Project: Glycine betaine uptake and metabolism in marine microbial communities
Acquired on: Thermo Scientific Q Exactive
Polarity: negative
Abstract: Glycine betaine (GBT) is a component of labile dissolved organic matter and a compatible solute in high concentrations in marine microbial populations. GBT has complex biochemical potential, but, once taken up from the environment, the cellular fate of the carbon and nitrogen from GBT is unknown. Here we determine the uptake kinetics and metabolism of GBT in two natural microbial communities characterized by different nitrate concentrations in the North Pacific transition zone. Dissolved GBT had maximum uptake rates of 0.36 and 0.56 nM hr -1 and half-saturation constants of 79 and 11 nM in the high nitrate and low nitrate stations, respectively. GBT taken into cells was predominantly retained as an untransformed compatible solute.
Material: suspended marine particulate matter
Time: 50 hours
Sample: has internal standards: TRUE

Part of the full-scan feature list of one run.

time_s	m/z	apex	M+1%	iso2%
752	227.9484	2.5e5	-	-
753	144.0558	1.4e5	-	-
754	171.0057	5.9e5	-	-
754	182.0581	1.6e5	-	-
754	198.9555	1.3e5	-	-
755	110.0348	1.8e5	-	-
755	198.0780	1.7e5	-	-
755	146.0715	1.4e5	-	-
755	80.9156	1.1e5	-	-
755	146.0450	8.3e4	-	-
756	60.8695	7.5e5	-	-
756	181.0137	1.7e5	-	-
757	60.9783	2.8e5	-	-
758	244.0592	1.4e5	-	-
759	61.9984	2.2e5	-	-
759	323.0288	1.5e5	-	-
759	87.0189	1.5e5	-	-
759	116.9334	1.2e5	-	-
759	85.0283	1.2e5	-	-
762	227.9504	2.4e5	-	-
763	76.9688	1.3e5	-	-
764	95.0239	2.0e5	-	-
765	91.0290	7.8e5	-	-
765	68.0130	5.6e5	-	-
765	352.1462	4.4e5	-	-
765	82.0286	4.4e5	-	-
765	86.0236	3.4e5	-	-
765	416.1452	2.7e5	-	-
765	375.1316	2.5e5	-	-
765	111.0553	2.1e5	-	-
765	97.0396	1.1e5	-	-
766	375.1189	1.6e5	-	-
766	101.0233	1.5e5	-	-
766	88.0028	1.5e5	-	-
767	80.0105	1.9e5	-	-
768	121.0285	6.0e5	-	-
768	80.9156	1.5e5	-	-
768	87.0188	1.4e5	-	-
768	129.0911	1.1e5	-	-
770	60.8695	6.5e5	-	-
771	103.0025	6.1e5	-	-
771	60.9673	3.0e5	-	-
772	115.0026	1.7e5	-	-
772	117.0185	1.3e5	-	-
773	60.9665	7.5e5	-	-
773	116.9334	8.9e4	-	-
774	163.0617	7.4e5	-	-
774	92.0242	6.8e5	-	-
774	61.0168	6.4e5	-	-
774	131.0354	4.8e5	-	-
774	175.0618	4.5e5	-	-
774	124.0506	3.9e5	-	-
774	108.0192	3.6e5	-	-
774	61.0269	3.6e5	-	-
774	60.9571	2.6e5	-	-
775	60.9788	2.1e5	-	-
775	227.9446	1.7e5	-	-
776	61.0027	3.9e5	-	-
776	96.9589	1.3e5	-	-
776	190.9745	8.7e4	-	-
777	61.0045	2.2e5	-	-
780	415.1461	3.3e5	-	-
780	210.0591	2.0e5	-	-
780	171.1383	1.9e5	-	-
780	101.0233	1.3e5	-	-
780	111.0553	2.4e5	-	-
780	138.0187	1.6e5	-	-
782	91.0290	7.4e5	-	-
782	131.0354	6.3e5	-	-
782	92.0242	5.7e5	-	-
782	157.0511	5.6e5	-	-
782	171.0669	5.3e5	-	-
782	148.0507	5.2e5	-	-
782	118.0400	5.2e5	-	-
782	121.0509	4.9e5	-	-
782	134.0350	4.8e5	-	-
782	163.0618	4.5e5	-	-
782	186.0780	4.3e5	-	-
782	82.0286	4.2e5	-	-
782	150.0665	3.7e5	-	-
782	123.0553	3.4e5	-	-
782	159.0668	3.2e5	-	-
782	147.0667	2.6e5	-	-
782	99.0188	2.6e5	-	-
782	114.0185	2.4e5	-	-
782	227.9499	2.3e5	-	-
782	144.0558	2.0e5	-	-
782	162.0665	1.9e5	-	-
782	177.0775	1.9e5	-	-
782	189.0776	1.8e5	-	-
782	198.0780	1.7e5	-	-
782	119.0241	1.3e5	-	-
782	68.0130	6.2e5	-	-
782	136.0506	5.4e5	-	-
782	122.0349	3.7e5	-	-
782	110.0348	3.3e5	-	-
782	124.0506	2.6e5	-	-
782	146.0714	1.7e5	-	-
782	97.0396	1.7e5	-	-
783	60.8695	7.5e5	-	-
783	60.9788	2.5e5	-	-
783	92.0494	1.8e5	-	-
784	87.0188	1.8e5	-	-
785	61.0035	3.0e5	-	-
785	333.0596	1.7e5	-	-
785	162.9593	1.6e5	-	-
788	61.9981	2.2e5	-	-
788	61.0090	1.5e5	-	-
788	237.1243	1.2e5	-	-
789	272.9243	1.4e5	-	-
791	60.8695	6.8e5	-	-
791	132.9834	3.2e5	-	-
791	280.9057	1.9e5	-	-
791	256.9111	1.6e5	-	-
792	156.9423	2.6e5	-	-
792	206.9520	2.1e5	-	-
792	101.0233	1.4e5	-	-
793	339.9044	1.9e5	-	-
794	121.0509	5.7e5	-	-
794	140.9646	4.0e5	-	-
794	225.0890	1.4e5	-	-
794	160.0508	1.3e5	-	-
795	180.9574	4.2e5	-	-
795	134.9809	1.2e5	-	-
796	304.9208	1.6e5	-	-
797	60.8695	6.9e5	-	-
797	99.0188	2.8e5	-	-
797	149.0460	2.1e5	-	-
797	96.0556	1.5e5	-	-
797	289.8973	1.3e5	-	-
798	76.9902	2.7e5	-	-
799	172.9762	2.3e5	-	-
799	198.0780	2.0e5	-	-
799	222.9147	1.9e5	-	-
799	125.0346	1.6e5	-	-
799	129.0911	1.5e5	-	-
799	107.0240	3.0e5	-	-
799	108.0192	2.0e5	-	-
799	60.9752	1.7e5	-	-
799	188.9539	1.6e5	-	-
799	187.0620	1.6e5	-	-
799	100.0393	1.0e5	-	-
800	117.0183	1.4e5	-	-
801	61.0046	2.7e5	-	-
801	60.9793	2.2e5	-	-
801	101.0345	1.2e5	-	-
801	116.9334	1.1e5	-	-
802	131.0354	6.9e5	-	-
802	120.0557	6.8e5	-	-
802	65.0134	6.6e5	-	-
802	92.0242	6.6e5	-	-
802	105.0447	6.0e5	-	-
802	157.0511	5.8e5	-	-
802	136.0507	5.8e5	-	-
802	68.0130	5.5e5	-	-
802	148.0507	5.5e5	-	-
802	66.0086	5.3e5	-	-
802	118.0400	5.3e5	-	-
802	130.0401	5.3e5	-	-
802	122.0349	5.0e5	-	-
802	61.0026	4.9e5	-	-
802	175.0619	4.3e5	-	-
802	133.0510	4.0e5	-	-
802	189.0777	3.3e5	-	-
802	124.0506	3.3e5	-	-
802	162.0665	3.0e5	-	-
802	61.0041	2.9e5	-	-
802	133.0397	2.9e5	-	-
802	119.0240	2.4e5	-	-
802	90.0086	2.2e5	-	-
802	202.0731	1.9e5	-	-
802	112.9845	1.7e5	-	-
802	146.0715	1.3e5	-	-
804	60.8694	6.5e5	-	-
804	80.9156	1.2e5	-	-
805	214.0805	2.0e5	-	-
805	105.9348	1.6e5	-	-
805	111.0188	1.1e5	-	-
806	171.9905	3.9e5	-	-
806	177.0775	2.7e5	-	-
806	206.9520	1.5e5	-	-
806	125.8991	9.7e4	-	-
807	214.9334	1.4e5	-	-
809	238.9486	2.8e5	-	-
810	101.0233	1.3e5	-	-
811	222.9147	1.6e5	-	-
811	198.9556	1.2e5	-	-
811	173.9767	1.2e5	-	-
811	171.1384	1.2e5	-	-
812	61.0044	1.6e5	-	-
812	122.9665	1.0e5	-	-
813	137.0347	1.6e5	-	-
815	61.0173	3.9e5	-	-
815	61.0270	3.2e5	-	-
815	60.9674	2.9e5	-	-
815	256.9110	1.3e5	-	-
815	289.8977	9.8e4	-	-
816	61.9984	2.4e5	-	-
817	111.0553	2.4e5	-	-
817	60.9784	2.4e5	-	-
